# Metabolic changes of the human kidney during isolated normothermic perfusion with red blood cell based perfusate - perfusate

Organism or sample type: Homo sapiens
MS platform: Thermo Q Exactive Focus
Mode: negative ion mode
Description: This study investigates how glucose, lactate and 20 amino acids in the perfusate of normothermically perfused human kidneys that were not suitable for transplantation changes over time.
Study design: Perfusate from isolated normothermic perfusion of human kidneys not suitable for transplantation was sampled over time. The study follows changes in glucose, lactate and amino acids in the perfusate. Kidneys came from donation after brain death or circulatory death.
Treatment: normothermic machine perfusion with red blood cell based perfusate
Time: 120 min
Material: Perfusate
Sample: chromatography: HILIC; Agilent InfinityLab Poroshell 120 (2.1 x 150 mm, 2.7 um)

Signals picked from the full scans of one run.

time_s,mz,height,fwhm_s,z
17,286.079,5.0e6,1,1
17,82.030,2.7e6,74,-
17,166.054,1.7e6,1,1
17,114.936,1.4e6,1,-
17,123.902,1.3e6,1,-
17,135.045,1.0e6,1,-
17,112.986,9.5e5,1,-
17,125.900,8.2e5,1,-
17,147.946,4.2e5,1,-
17,205.895,3.9e5,1,-
17,130.931,3.2e5,1,-
17,116.928,1.2e7,2,-
17,86.000,3.8e6,2,-
17,244.897,1.7e6,1,-
17,124.984,1.5e6,2,-
17,117.929,1.4e6,2,1
17,165.935,1.0e6,1,-
17,182.093,9.5e5,73,-
17,185.925,6.5e5,1,-
17,114.934,5.6e5,2,-
17,139.932,4.0e5,1,-
17,166.014,3.8e5,2,-
17,141.924,2.9e5,1,-
17,248.973,4.8e7,1,1
17,161.913,1.3e7,1,-
17,134.895,5.6e6,5,-
17,216.854,3.3e6,2,-
17,243.899,1.7e6,2,-
17,136.892,1.6e6,5,-
17,349.074,1.5e6,4,1
17,162.914,1.5e6,1,1
17,115.921,7.7e5,2,-
17,105.989,7.0e5,2,-
17,217.854,6.9e5,2,1
17,159.919,6.4e5,1,-
17,294.831,6.3e5,2,1
17,245.895,5.9e5,3,-
17,135.895,5.9e5,5,-
17,111.020,3.9e5,2,-
17,201.906,3.9e5,3,-
17,163.912,3.5e5,1,-
17,404.014,3.3e5,2,1
17,118.927,3.3e5,3,-
17,214.859,3.0e5,2,-
17,316.779,3.0e5,1,-
18,132.900,2.9e5,5,-
19,121.029,1.9e6,2,1
19,185.061,1.4e6,2,1
19,213.056,1.3e6,2,1
19,305.082,8.0e5,2,1
19,151.040,6.3e5,2,1
19,229.051,4.9e5,2,1
19,137.024,3.7e5,2,-
19,197.061,2.7e5,2,-
19,146.966,2.5e6,9,-
27,195.906,3.7e5,73,-
27,194.906,2.6e6,73,-
27,166.054,5.0e5,6,-
32,166.054,4.6e5,3,-
39,166.054,4.7e5,9,-
45,166.054,4.6e5,11,-
54,133.077,4.2e5,73,-
63,239.067,1.1e6,4,1
65,147.093,1.0e6,73,-
65,206.942,2.9e5,74,-
67,293.179,2.8e5,4,1
67,265.148,1.1e6,3,1
68,339.199,5.5e5,4,1
69,279.103,7.8e5,4,1
69,325.184,1.2e6,4,1
69,311.168,1.2e6,4,1
69,187.007,1.1e6,4,1
70,297.153,4.0e5,4,1
70,172.991,4.2e5,4,1
75,238.077,3.2e5,5,2
75,431.087,2.8e5,5,-
77,205.160,3.6e5,15,-
77,91.022,2.8e5,8,-
78,314.078,1.5e6,5,-
78,160.935,3.5e5,24,-
78,396.348,2.8e5,13,-
79,112.986,7.7e5,5,-
80,240.059,2.0e6,13,1
80,285.207,4.4e5,4,1
81,276.000,8.0e5,3,-
83,224.062,2.0e6,7,2
84,279.103,3.3e5,15,-
85,225.062,2.8e6,7,-
86,327.233,1.4e6,5,1
88,241.056,1.4e6,13,-
88,187.007,5.8e5,11,-
88,298.046,3.3e5,7,-
88,223.028,4.6e6,7,-
88,371.066,7.2e5,6,1
88,109.041,5.6e5,73,-
88,166.044,4.7e5,8,1
88,225.025,4.5e5,6,-
88,311.295,3.3e5,4,1
88,172.991,3.1e5,10,-
88,123.056,3.1e5,75,-
88,313.078,6.5e6,8,-
88,303.233,4.0e6,5,1
88,315.075,8.4e5,15,-
88,276.000,7.4e5,4,1
88,163.088,7.2e5,73,1
88,305.248,5.6e5,5,-
88,309.280,5.3e5,5,1
88,379.252,5.1e5,3,1
88,377.236,5.1e5,4,1
88,389.076,2.8e5,5,-
88,389.290,2.7e5,11,1
89,283.264,5.0e7,4,1
89,281.248,4.2e7,4,1
89,279.233,1.6e7,3,1
89,239.060,1.4e7,13,1
89,297.047,1.6e6,7,-
89,269.248,1.4e6,3,1
89,230.013,1.2e6,6,1
89,351.220,8.1e5,2,1
89,224.027,6.2e5,6,-
89,301.217,5.6e5,4,-
89,343.285,5.4e5,3,1
89,447.064,5.4e5,5,1
89,315.058,3.8e5,5,-
89,307.264,3.4e5,5,1
89,341.269,3.1e5,4,1
89,255.233,8.5e7,3,1
89,165.041,1.1e7,8,-
89,166.040,1.0e6,8,1
89,373.045,1.0e6,5,1
89,149.072,8.0e5,8,1
89,241.039,8.0e5,6,-
89,149.009,7.6e5,8,-
89,167.037,6.6e5,9,-
89,138.013,5.4e5,82,-
89,267.233,3.3e5,3,1
89,299.026,2.3e6,4,-
89,315.254,1.2e6,3,1
89,241.217,1.2e6,2,1
89,300.025,4.5e5,4,-
89,301.022,2.8e5,4,-
89,337.236,2.7e5,2,-
90,254.371,1.0e8,2,1
90,253.365,2.3e7,2,-
90,277.144,7.5e6,2,1
90,314.392,3.3e6,2,1
90,252.359,3.1e6,2,-
90,227.201,2.5e6,2,1
90,225.007,1.5e6,4,-
90,313.386,7.3e5,2,-
90,350.358,6.5e5,2,1
90,510.611,5.2e5,2,1
90,327.253,3.2e5,4,1
90,301.238,3.0e5,3,1
90,301.006,2.9e5,4,-
90,171.139,3.0e6,3,1
90,416.063,2.9e6,2,1
90,199.170,1.9e6,2,1
90,389.044,8.1e5,2,1
90,297.243,7.9e5,2,1
90,448.089,5.3e5,2,-
90,509.749,5.1e5,2,1
90,356.171,5.1e5,2,1
90,300.376,4.8e5,2,1
90,271.228,4.4e5,3,1
90,185.155,4.0e5,2,-
90,171.102,3.9e5,3,1
90,236.105,3.4e5,2,-
90,213.186,3.3e5,2,-
90,336.374,3.2e5,2,-
90,251.352,3.0e5,2,-
90,269.212,3.0e5,2,-
90,238.343,3.0e5,2,-
90,299.259,3.0e5,2,-
90,157.123,8.6e6,3,1
90,293.175,7.7e6,2,1
90,595.494,5.1e5,2,1
90,593.478,4.1e5,2,1
90,453.176,3.6e5,2,1
90,385.093,3.3e5,2,-
90,309.077,3.0e5,2,-
90,201.149,3.0e5,2,-
90,445.332,2.7e5,2,1
91,353.067,1.6e6,3,1
91,166.054,1.1e6,16,-
91,187.134,9.8e5,3,1
91,167.020,3.5e5,4,-
91,151.051,3.3e5,29,-
91,346.099,4.7e6,16,-
91,73.029,1.2e6,98,-
91,348.095,3.1e5,16,-
91,165.019,1.2e6,8,-
91,158.939,4.8e5,37,-
91,133.051,3.0e5,16,-
93,108.996,2.9e5,15,-
94,84.009,4.7e5,16,-
95,141.017,7.8e6,21,1
95,347.102,5.5e5,17,-
95,155.874,4.4e5,26,-
96,251.879,3.7e5,12,-
99,169.017,2.7e5,29,-
102,120.038,5.8e5,33,-
102,89.024,5.4e5,32,-
102,159.102,1.9e7,8,1
103,228.873,2.8e5,22,-
105,132.868,6.8e5,6,-
105,134.865,4.8e5,11,-
105,191.858,3.8e5,8,-
105,189.861,4.7e5,8,-
108,146.966,2.0e6,25,-
111,389.044,1.6e6,11,1
112,134.895,1.3e7,11,-
112,136.892,3.7e6,11,-
112,135.895,1.4e6,11,-
112,132.900,7.3e5,11,-
112,137.892,3.2e5,11,-
114,115.007,1.3e6,23,-
115,182.093,7.0e5,76,1
115,119.947,5.6e5,18,-
116,130.944,1.8e6,7,-
116,94.981,8.0e5,8,-
116,116.972,3.3e5,9,-
116,115.921,2.3e6,8,1
116,165.019,1.3e6,26,-
116,132.923,3.7e5,6,-
116,230.013,3.4e5,5,1
116,172.958,2.9e5,6,-
118,155.002,5.6e6,7,1
119,114.934,5.3e5,8,-
120,121.031,4.5e5,8,-
120,118.927,3.3e5,8,-
120,339.199,2.9e5,7,-
120,281.248,1.1e7,2,1
120,117.929,1.3e6,8,-
120,303.233,7.9e5,2,1
120,224.062,7.4e5,2,2
120,317.225,6.1e5,2,1
120,377.236,6.0e5,2,1
120,325.184,5.0e5,7,1
120,311.168,5.0e5,7,-
120,311.295,2.9e5,2,1
120,327.233,2.8e5,2,1
120,265.148,2.7e5,7,-
121,283.264,2.9e7,2,1
121,116.928,1.1e7,8,-
121,279.233,3.6e6,2,1
121,379.252,1.4e6,2,1
121,319.240,1.4e6,2,1
121,269.248,1.0e6,2,1
121,345.281,3.7e5,2,1
121,267.233,2.7e5,2,1
121,343.285,2.7e5,2,-
121,255.233,4.5e7,2,1
121,87.009,3.9e6,8,1
121,253.217,1.9e6,2,1
121,351.220,1.9e6,2,1
121,291.209,1.1e6,2,1
121,130.957,1.0e6,9,-
121,80.917,7.3e5,8,-
121,78.919,6.5e5,8,-
121,315.254,6.1e5,2,1
121,132.954,3.5e5,8,-
121,225.008,3.0e5,3,-
121,313.191,2.8e5,2,-
121,254.371,2.6e7,2,1
121,253.365,5.9e6,2,-
121,227.202,2.8e6,2,1
121,241.217,1.7e6,2,1
121,151.051,1.2e6,2,1
121,350.359,9.9e5,2,1
121,314.392,8.1e5,2,1
121,252.359,7.0e5,2,-
121,278.995,5.0e5,2,-
121,115.040,4.7e5,9,-
121,290.348,3.9e5,2,1
121,229.058,3.4e5,3,1
122,130.974,5.4e6,3,1
122,322.055,4.0e6,9,1
122,92.928,1.7e6,121,-
122,277.144,1.4e6,2,1
122,94.925,1.1e6,126,-
122,199.170,7.3e5,2,1
122,380.014,3.4e5,6,1
122,96.970,1.3e6,140,-
122,98.967,4.9e5,81,-
123,171.139,1.2e6,3,1
124,157.123,1.0e7,4,1
124,143.108,5.3e6,6,1
124,129.056,3.7e6,6,1
124,293.176,1.3e6,4,1
124,329.152,4.1e5,4,1
124,193.108,3.4e5,4,1
125,421.070,3.1e5,5,-
125,416.063,4.5e5,7,-
128,353.067,2.3e6,7,1
128,309.077,4.3e5,7,1
128,389.044,5.5e6,7,1
129,129.092,7.6e5,9,1
131,194.906,1.7e6,49,-
137,132.868,7.7e5,79,-
137,135.031,2.0e6,12,1
137,134.865,5.9e5,67,-
139,115.076,6.7e5,23,-
165,160.106,9.8e5,35,-
165,195.079,4.0e5,41,-
190,151.026,2.6e6,30,-
192,135.031,4.2e6,28,-
192,171.008,1.0e6,27,1
204,140.976,3.6e6,45,-
204,195.976,2.3e6,39,-
204,193.979,1.7e6,39,-
204,144.970,1.2e6,46,-
204,197.973,1.1e6,38,-
204,123.949,6.5e5,43,-
204,198.954,4.4e5,50,-
206,330.919,4.0e5,57,-
207,142.973,3.6e6,45,-
207,106.923,3.3e5,44,-
207,70.946,2.0e6,52,-
207,72.943,1.6e6,54,-
207,87.973,1.2e6,47,-
207,89.970,9.0e5,49,-
207,125.946,6.3e5,46,-
207,108.920,3.7e5,43,-
207,74.940,3.1e5,49,-
216,158.939,7.1e5,85,-
216,208.934,5.0e5,79,-
219,252.941,4.6e5,62,-
221,220.971,6.3e5,73,-
222,164.839,7.5e5,29,-
223,148.028,3.4e6,31,1
223,488.999,1.2e6,18,-
223,162.842,7.1e5,38,-
223,490.996,5.0e5,18,1
223,166.835,3.4e5,27,-
224,174.964,6.6e5,25,-
225,159.939,4.9e5,32,-
227,131.071,1.4e6,21,-
229,321.041,6.8e5,20,-
230,160.935,1.8e6,29,-
233,238.913,4.1e5,24,-
240,112.052,4.9e6,29,1
246,146.046,3.9e5,53,-
248,135.971,4.3e5,357,-
249,134.895,1.3e7,58,-
249,136.892,3.7e6,58,-
249,135.895,1.3e6,57,-
249,132.900,7.6e5,57,-
249,137.892,3.2e5,56,-
250,199.038,4.4e5,44,-
253,119.947,5.3e5,74,-
263,146.966,2.9e6,160,-
268,189.861,3.1e5,149,-
279,115.007,1.2e6,191,-
279,109.041,4.0e5,397,-
279,112.985,2.9e5,229,-
284,223.082,2.8e5,43,-
310,216.880,3.6e5,146,-
323,133.077,4.4e5,342,-
329,135.895,4.4e5,16,-
333,185.012,3.2e5,48,-
336,89.024,6.4e7,51,-
337,214.135,3.3e5,466,-
338,90.028,2.2e6,51,-
338,91.028,4.1e5,49,1
338,187.042,1.4e7,40,1
338,186.045,3.4e6,40,-
338,186.103,2.1e6,424,-
338,171.027,8.6e5,62,-
338,201.038,1.2e6,40,-
339,146.983,4.9e5,62,-
340,376.110,3.4e5,53,-
341,158.072,8.6e5,458,-
346,147.093,1.1e6,335,-
346,200.119,6.5e5,573,-
362,149.072,4.3e5,334,-
364,135.895,3.3e5,43,-
375,243.899,9.0e5,139,-
376,245.895,3.1e5,138,-
411,103.040,8.5e5,44,-
427,277.073,4.4e5,57,-
440,186.103,1.7e6,2,-
440,115.007,9.4e5,127,-
443,186.103,1.7e6,2,-
443,73.029,8.0e5,421,-
449,186.103,1.7e6,78,-
458,278.981,9.9e5,63,-
464,225.061,8.5e5,40,-
465,218.033,2.9e5,61,-
466,366.109,3.9e5,39,-
467,71.014,3.9e5,24,-
468,242.052,7.5e6,67,1
468,367.105,1.6e6,44,-
468,359.119,1.3e6,42,-
468,180.059,1.0e6,58,-
468,249.095,2.8e5,72,-
470,112.985,3.0e5,22,-
471,264.072,4.4e5,37,-
472,240.080,7.8e5,57,-
472,179.056,1.5e7,59,-
